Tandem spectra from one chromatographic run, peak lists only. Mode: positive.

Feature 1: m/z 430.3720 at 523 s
[
(136.077, 146)
(137.096, 48)
(164.073, 587)
(165.091, 999)
(166.093, 75)
(167.073, 45)
(177.090, 45)
(205.124, 46)
(430.372, 100)
]

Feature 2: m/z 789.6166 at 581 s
[
(184.074, 999)
(185.077, 74)
(603.536, 287)
(604.540, 103)
(605.550, 46)
(786.603, 62)
]

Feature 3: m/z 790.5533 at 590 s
[
(184.073, 999)
(185.077, 90)
(603.536, 569)
(604.537, 279)
(605.546, 85)
(788.612, 61)
]

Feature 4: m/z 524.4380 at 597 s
[
(137.094, 58)
(165.092, 734)
(166.095, 109)
(191.139, 421)
(205.122, 42)
(522.599, 999)
]

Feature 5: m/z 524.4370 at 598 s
[
(165.091, 584)
(166.095, 122)
(191.139, 489)
(192.143, 68)
(522.509, 40)
(522.596, 999)
]

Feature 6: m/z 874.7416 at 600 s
[
(133.088, 66)
(138.068, 169)
(165.091, 899)
(166.094, 76)
(180.079, 74)
(184.074, 65)
(245.223, 50)
(263.239, 68)
(283.997, 97)
(307.264, 302)
(308.265, 53)
(403.361, 64)
(428.365, 999)
(429.371, 679)
(430.375, 173)
(431.380, 48)
(446.374, 200)
(447.378, 86)
(481.402, 78)
(872.718, 63)
(874.734, 208)
]

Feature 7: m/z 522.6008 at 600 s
[
(88.078, 62)
(148.100, 53)
(165.091, 833)
(166.092, 62)
(191.139, 759)
(192.142, 73)
(205.120, 68)
(381.331, 51)
(522.597, 999)
]

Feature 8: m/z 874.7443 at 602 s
[
(133.088, 67)
(138.068, 119)
(165.091, 822)
(166.094, 95)
(180.076, 73)
(184.074, 67)
(263.233, 44)
(284.001, 58)
(307.262, 310)
(308.266, 92)
(428.305, 44)
(428.365, 999)
(429.371, 667)
(430.372, 156)
(445.367, 44)
(446.375, 305)
(447.381, 156)
(481.407, 83)
(482.408, 41)
(575.502, 41)
(872.726, 47)
(874.742, 238)
]

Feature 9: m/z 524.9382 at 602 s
[
(165.091, 671)
(166.093, 65)
(191.138, 484)
(192.138, 58)
(381.326, 43)
(522.597, 999)
]

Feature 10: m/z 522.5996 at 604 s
[
(165.093, 537)
(166.094, 94)
(191.138, 488)
(205.124, 43)
(381.335, 48)
(520.581, 45)
(522.597, 999)
]

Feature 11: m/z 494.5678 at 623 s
[
(187.037, 573)
(188.038, 65)
(205.050, 40)
(453.332, 271)
(454.343, 82)
(494.566, 999)
]

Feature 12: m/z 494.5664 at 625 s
[
(187.036, 777)
(188.041, 71)
(205.043, 50)
(453.334, 319)
(454.341, 128)
(494.565, 999)
]

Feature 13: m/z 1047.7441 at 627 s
[
(133.086, 105)
(177.110, 44)
(245.222, 50)
(263.236, 99)
(307.264, 999)
(308.266, 231)
(309.276, 70)
(1044.060, 84)
(1044.390, 58)
(1047.753, 190)
]

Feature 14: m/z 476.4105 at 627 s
[
(137.062, 124)
(151.077, 311)
(165.053, 139)
(165.091, 108)
(167.071, 999)
(168.073, 98)
(179.072, 120)
(181.085, 64)
(189.089, 82)
(191.099, 53)
(193.087, 218)
(195.097, 61)
(203.107, 127)
(205.124, 56)
(207.103, 312)
(217.122, 93)
(221.118, 159)
(235.133, 56)
(307.268, 56)
(413.340, 78)
(431.352, 990)
(432.355, 361)
]

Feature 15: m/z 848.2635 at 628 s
[
(89.061, 53)
(109.102, 72)
(133.087, 142)
(135.116, 47)
(165.091, 120)
(177.113, 86)
(184.074, 58)
(195.119, 51)
(245.223, 83)
(263.235, 136)
(307.263, 999)
(308.266, 183)
(309.274, 53)
(416.429, 82)
(541.372, 75)
(818.535, 68)
(819.034, 51)
(840.558, 48)
(844.773, 54)
(845.082, 73)
(845.733, 61)
(848.268, 374)
]

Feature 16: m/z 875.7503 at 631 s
[
(138.068, 161)
(165.091, 758)
(166.093, 81)
(180.078, 61)
(205.123, 40)
(245.229, 45)
(263.237, 57)
(307.264, 443)
(308.267, 105)
(309.274, 44)
(403.359, 62)
(428.365, 999)
(429.371, 686)
(430.377, 166)
(446.376, 222)
(447.383, 104)
(481.401, 58)
(873.739, 84)
(875.749, 89)
]

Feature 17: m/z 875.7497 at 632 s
[
(133.087, 100)
(138.068, 205)
(165.091, 873)
(166.095, 71)
(177.112, 45)
(180.080, 78)
(205.124, 49)
(263.237, 79)
(307.264, 536)
(308.267, 87)
(403.358, 53)
(428.365, 999)
(429.372, 694)
(430.376, 192)
(445.374, 44)
(446.378, 234)
(447.379, 110)
(481.405, 81)
(482.407, 42)
(873.731, 67)
(875.746, 90)
]

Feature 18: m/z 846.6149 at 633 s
[
(109.104, 58)
(133.088, 139)
(165.092, 131)
(175.149, 49)
(177.114, 55)
(184.074, 211)
(195.124, 59)
(245.228, 105)
(263.238, 160)
(307.263, 999)
(308.267, 205)
(309.275, 61)
(416.426, 81)
(497.345, 56)
(541.364, 95)
(585.396, 63)
(685.381, 48)
(818.538, 68)
(819.040, 57)
(826.714, 65)
(843.716, 51)
(844.755, 68)
]

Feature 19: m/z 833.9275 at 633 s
[
(95.088, 58)
(109.101, 41)
(123.117, 45)
(133.086, 188)
(137.130, 40)
(165.090, 47)
(177.112, 86)
(184.074, 127)
(239.151, 59)
(245.227, 77)
(263.238, 132)
(283.181, 45)
(307.262, 999)
(308.266, 225)
(309.275, 53)
(497.344, 44)
(577.521, 45)
(613.332, 44)
(734.182, 46)
(777.574, 52)
(821.610, 93)
(833.930, 441)
]

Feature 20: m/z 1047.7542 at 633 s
[
(89.061, 41)
(133.087, 122)
(177.112, 60)
(245.227, 87)
(263.236, 88)
(307.264, 999)
(308.268, 200)
(309.278, 83)
(877.500, 47)
(1043.723, 67)
(1044.058, 74)
(1044.389, 59)
(1044.722, 53)
(1047.756, 246)
]

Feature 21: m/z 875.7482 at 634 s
[
(133.088, 75)
(138.068, 198)
(165.091, 999)
(166.095, 145)
(177.111, 50)
(180.079, 62)
(203.107, 46)
(245.226, 63)
(263.238, 60)
(307.263, 582)
(308.268, 111)
(403.358, 64)
(428.366, 889)
(429.371, 669)
(430.376, 177)
(445.367, 46)
(446.376, 224)
(447.380, 148)
(448.385, 44)
(481.407, 70)
(873.735, 95)
(875.746, 114)
]

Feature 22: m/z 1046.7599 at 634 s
[
(133.086, 131)
(177.112, 65)
(245.227, 76)
(263.237, 113)
(264.240, 42)
(307.264, 999)
(308.266, 176)
(309.278, 101)
(592.390, 44)
(877.500, 56)
(1043.046, 47)
(1043.375, 50)
(1043.721, 84)
(1044.052, 68)
(1044.390, 81)
(1044.724, 58)
(1046.749, 176)
]

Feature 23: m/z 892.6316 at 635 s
[
(133.087, 95)
(165.092, 69)
(177.112, 47)
(239.151, 51)
(245.228, 106)
(263.237, 88)
(307.264, 999)
(308.268, 250)
(429.371, 54)
(466.534, 59)
(569.314, 43)
(787.523, 41)
(873.732, 45)
(892.631, 474)
]

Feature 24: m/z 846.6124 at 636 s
[
(89.063, 73)
(123.118, 45)
(133.086, 187)
(165.092, 174)
(166.094, 53)
(177.114, 62)
(184.074, 155)
(195.124, 67)
(245.226, 130)
(263.237, 119)
(307.263, 999)
(308.266, 286)
(309.275, 94)
(416.426, 62)
(541.375, 73)
(585.396, 49)
(707.398, 48)
(749.519, 44)
(818.525, 53)
(819.044, 55)
(826.717, 49)
(844.739, 88)
]

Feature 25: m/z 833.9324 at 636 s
[
(89.061, 62)
(95.087, 52)
(97.103, 65)
(121.102, 47)
(133.088, 128)
(165.089, 159)
(177.113, 111)
(195.123, 77)
(239.150, 74)
(245.232, 57)
(263.236, 93)
(307.263, 999)
(308.269, 311)
(309.273, 74)
(402.405, 56)
(685.378, 62)
(777.589, 83)
(778.597, 68)
(821.608, 138)
(822.612, 101)
(831.555, 56)
(833.930, 508)
]

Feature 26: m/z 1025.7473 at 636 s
[
(133.087, 110)
(177.111, 52)
(195.125, 42)
(239.152, 45)
(245.226, 57)
(263.238, 104)
(307.263, 999)
(308.267, 187)
(309.276, 73)
(833.467, 51)
(1025.742, 140)
]

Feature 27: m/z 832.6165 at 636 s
[
(89.059, 73)
(95.087, 57)
(123.119, 62)
(133.087, 151)
(165.093, 123)
(177.110, 63)
(179.150, 50)
(184.073, 81)
(195.124, 101)
(239.148, 88)
(245.226, 104)
(263.236, 134)
(283.177, 47)
(284.197, 59)
(307.263, 999)
(308.264, 182)
(309.279, 95)
(402.407, 71)
(685.383, 46)
(777.579, 72)
(821.633, 66)
(822.614, 51)
]

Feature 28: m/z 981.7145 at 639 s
[
(133.086, 103)
(245.227, 74)
(263.237, 129)
(264.240, 48)
(307.264, 999)
(308.267, 235)
(309.273, 72)
(981.718, 259)
]

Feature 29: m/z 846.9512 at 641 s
[
(89.061, 74)
(95.087, 53)
(133.087, 100)
(165.089, 132)
(177.112, 48)
(184.076, 60)
(195.123, 58)
(239.148, 51)
(245.229, 80)
(263.237, 135)
(307.263, 999)
(308.268, 204)
(416.423, 45)
(541.369, 56)
(585.390, 44)
(818.545, 52)
(843.559, 91)
(844.056, 97)
(844.558, 60)
(844.770, 46)
]

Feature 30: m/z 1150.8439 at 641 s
[
(133.086, 99)
(245.225, 93)
(263.238, 164)
(264.243, 40)
(307.263, 999)
(308.266, 240)
(309.276, 85)
(1150.834, 276)
]

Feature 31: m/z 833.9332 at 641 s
[
(95.088, 43)
(109.104, 79)
(133.085, 217)
(165.092, 63)
(177.112, 66)
(184.068, 56)
(195.120, 61)
(239.149, 50)
(245.224, 85)
(263.236, 111)
(283.174, 46)
(307.263, 999)
(308.267, 209)
(309.276, 52)
(497.342, 53)
(541.366, 41)
(685.381, 43)
(777.585, 65)
(821.612, 67)
(833.927, 390)
]

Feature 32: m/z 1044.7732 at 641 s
[
(133.086, 83)
(177.112, 65)
(245.226, 81)
(263.236, 131)
(307.263, 999)
(308.268, 207)
(309.278, 95)
(877.502, 57)
(1040.772, 46)
(1041.280, 85)
(1041.785, 49)
(1043.047, 68)
]

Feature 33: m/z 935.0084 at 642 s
[
(89.060, 42)
(133.085, 109)
(177.111, 51)
(239.150, 47)
(245.225, 75)
(263.236, 116)
(307.263, 999)
(308.267, 255)
(309.281, 69)
(931.662, 44)
(931.984, 45)
(932.320, 43)
(932.657, 47)
]

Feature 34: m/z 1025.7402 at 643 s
[
(133.087, 131)
(177.112, 60)
(195.122, 47)
(245.225, 67)
(263.237, 130)
(307.264, 999)
(308.266, 234)
(309.276, 87)
(833.475, 42)
(1025.743, 213)
]

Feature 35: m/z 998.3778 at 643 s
[
(133.085, 121)
(177.112, 56)
(195.122, 46)
(239.149, 51)
(245.224, 46)
(263.238, 76)
(307.263, 999)
(308.267, 191)
(309.275, 50)
(995.687, 44)
]

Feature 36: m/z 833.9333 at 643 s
[
(89.061, 61)
(95.087, 58)
(121.104, 61)
(123.117, 43)
(133.087, 116)
(165.093, 71)
(177.113, 76)
(195.123, 74)
(239.152, 45)
(245.229, 81)
(263.235, 152)
(307.263, 999)
(308.265, 225)
(309.283, 80)
(402.415, 62)
(497.350, 45)
(541.372, 44)
(585.399, 41)
(777.595, 44)
(821.617, 100)
(833.928, 433)
]

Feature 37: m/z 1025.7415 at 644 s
[
(89.060, 53)
(133.086, 141)
(177.110, 62)
(245.226, 69)
(263.239, 118)
(307.263, 999)
(308.267, 263)
(309.277, 101)
(1025.743, 163)
]

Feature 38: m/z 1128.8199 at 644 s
[
(133.086, 95)
(177.113, 58)
(239.146, 46)
(245.226, 94)
(263.238, 119)
(307.263, 999)
(308.266, 218)
(309.275, 64)
(1128.815, 195)
]

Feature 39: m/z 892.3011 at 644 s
[
(133.088, 119)
(165.091, 72)
(177.112, 95)
(239.151, 54)
(245.226, 121)
(263.236, 158)
(307.263, 999)
(308.267, 250)
(309.276, 55)
(429.365, 42)
(892.296, 211)
]

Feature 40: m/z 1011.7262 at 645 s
[
(133.086, 109)
(177.112, 43)
(245.227, 73)
(263.237, 106)
(307.263, 999)
(308.267, 220)
(309.276, 94)
(1011.735, 92)
]

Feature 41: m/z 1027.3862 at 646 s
[
(89.061, 50)
(133.087, 118)
(177.112, 67)
(195.124, 42)
(239.150, 49)
(245.227, 54)
(263.236, 121)
(307.263, 999)
(308.267, 173)
(309.277, 80)
(1024.740, 203)
(1025.243, 231)
(1025.746, 270)
]

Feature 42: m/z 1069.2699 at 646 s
[
(133.086, 94)
(245.227, 64)
(263.237, 107)
(307.263, 999)
(308.266, 188)
(309.276, 109)
(921.528, 50)
(922.534, 42)
(1069.269, 225)
]

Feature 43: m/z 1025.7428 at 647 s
[
(89.060, 45)
(133.085, 106)
(177.112, 57)
(245.226, 57)
(263.236, 111)
(307.263, 999)
(308.268, 225)
(309.276, 74)
(833.473, 45)
(1025.742, 193)
]

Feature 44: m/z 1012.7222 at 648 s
[
(89.061, 49)
(133.086, 121)
(177.111, 44)
(245.227, 68)
(263.237, 91)
(307.263, 999)
(308.266, 218)
(309.277, 80)
]

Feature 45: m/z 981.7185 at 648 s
[
(89.062, 44)
(133.086, 109)
(177.113, 51)
(245.228, 89)
(263.238, 168)
(307.263, 999)
(308.266, 247)
(309.274, 99)
(981.715, 230)
]

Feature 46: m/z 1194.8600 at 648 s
[
(133.086, 117)
(177.113, 49)
(239.149, 55)
(245.227, 84)
(263.237, 160)
(307.263, 999)
(308.267, 214)
(309.270, 44)
(1194.858, 328)
]

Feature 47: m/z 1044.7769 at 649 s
[
(89.061, 50)
(133.086, 110)
(177.113, 58)
(245.226, 61)
(263.237, 132)
(307.264, 999)
(308.267, 212)
(309.277, 92)
(877.500, 60)
(1041.274, 71)
(1041.775, 67)
]

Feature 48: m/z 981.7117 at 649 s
[
(133.087, 91)
(245.227, 82)
(263.237, 130)
(307.263, 999)
(308.268, 225)
(309.275, 79)
(981.716, 208)
]

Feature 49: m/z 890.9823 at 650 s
[
(123.118, 47)
(133.086, 118)
(177.114, 77)
(239.148, 45)
(245.229, 55)
(263.238, 103)
(283.174, 44)
(307.263, 999)
(308.267, 157)
(309.274, 81)
(887.620, 43)
(888.297, 46)
(888.621, 43)
]

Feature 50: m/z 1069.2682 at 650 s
[
(133.087, 111)
(177.112, 51)
(245.227, 56)
(263.238, 135)
(307.263, 999)
(308.267, 173)
(309.277, 76)
(1069.268, 240)
]

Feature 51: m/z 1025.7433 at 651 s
[
(133.086, 116)
(177.111, 65)
(239.149, 44)
(245.228, 64)
(263.238, 110)
(307.263, 999)
(308.268, 199)
(309.275, 69)
(833.473, 41)
(1025.747, 191)
]

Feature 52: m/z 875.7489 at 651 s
[
(109.100, 47)
(133.086, 107)
(138.068, 85)
(165.092, 999)
(166.094, 125)
(177.113, 58)
(205.121, 43)
(245.228, 50)
(263.237, 123)
(307.264, 897)
(308.268, 176)
(428.365, 665)
(429.371, 652)
(430.376, 197)
(446.377, 185)
(447.384, 108)
(481.403, 54)
(872.577, 149)
(873.077, 179)
(873.581, 84)
(873.728, 65)
(875.740, 96)
]

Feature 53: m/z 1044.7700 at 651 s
[
(133.087, 115)
(177.113, 55)
(195.123, 45)
(245.226, 67)
(263.238, 119)
(307.264, 999)
(308.267, 229)
(309.278, 84)
(877.496, 68)
(1040.776, 44)
(1041.274, 72)
(1041.778, 64)
(1043.051, 48)
]

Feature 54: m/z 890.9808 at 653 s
[
(89.060, 49)
(133.087, 149)
(177.112, 62)
(239.149, 52)
(245.224, 86)
(263.237, 139)
(307.263, 999)
(308.265, 200)
(309.273, 70)
(822.616, 41)
(887.627, 49)
]

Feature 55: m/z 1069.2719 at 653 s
[
(133.086, 114)
(177.112, 42)
(245.226, 66)
(263.237, 150)
(307.263, 999)
(308.268, 207)
(309.278, 126)
(921.529, 52)
(1069.264, 240)
]

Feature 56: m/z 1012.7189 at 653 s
[
(133.085, 102)
(177.113, 52)
(195.121, 42)
(239.148, 41)
(245.226, 50)
(263.237, 99)
(307.263, 999)
(308.267, 183)
(309.277, 66)
(1012.734, 80)
]

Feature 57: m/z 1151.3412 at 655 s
[
(133.087, 100)
(245.226, 109)
(263.236, 180)
(307.264, 999)
(308.267, 183)
(309.275, 71)
(1051.680, 46)
(1149.814, 232)
(1151.337, 491)
]

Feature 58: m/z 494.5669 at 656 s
[
(187.038, 110)
(453.334, 42)
(454.340, 26)
(494.567, 999)
]

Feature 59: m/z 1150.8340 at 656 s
[
(133.087, 107)
(177.112, 46)
(245.225, 89)
(263.237, 178)
(264.241, 50)
(307.263, 999)
(308.267, 228)
(309.275, 74)
(1150.831, 415)
]

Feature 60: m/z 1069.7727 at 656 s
[
(133.087, 104)
(177.112, 62)
(245.226, 71)
(263.237, 174)
(307.264, 999)
(308.267, 193)
(309.280, 127)
(921.522, 58)
(1069.766, 226)
]

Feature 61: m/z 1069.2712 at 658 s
[
(133.087, 99)
(177.113, 60)
(245.226, 63)
(263.238, 133)
(307.263, 999)
(308.267, 185)
(309.276, 83)
(921.525, 52)
(1069.266, 308)
]

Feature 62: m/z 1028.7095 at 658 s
[
(133.087, 109)
(177.112, 56)
(239.149, 42)
(245.225, 61)
(263.236, 119)
(307.263, 999)
(308.266, 204)
(309.275, 56)
(1024.740, 113)
(1025.242, 229)
(1025.744, 304)
(1026.246, 198)
(1026.749, 133)
(1028.710, 104)
]

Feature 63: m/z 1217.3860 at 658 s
[
(133.087, 87)
(177.112, 44)
(195.123, 43)
(245.226, 84)
(263.238, 135)
(307.264, 999)
(308.267, 197)
(1215.852, 163)
(1217.380, 407)
]

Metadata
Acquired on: maXis
Method: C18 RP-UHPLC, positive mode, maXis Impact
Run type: blank
Project: GFOP - Food - Plate8 normalLQ
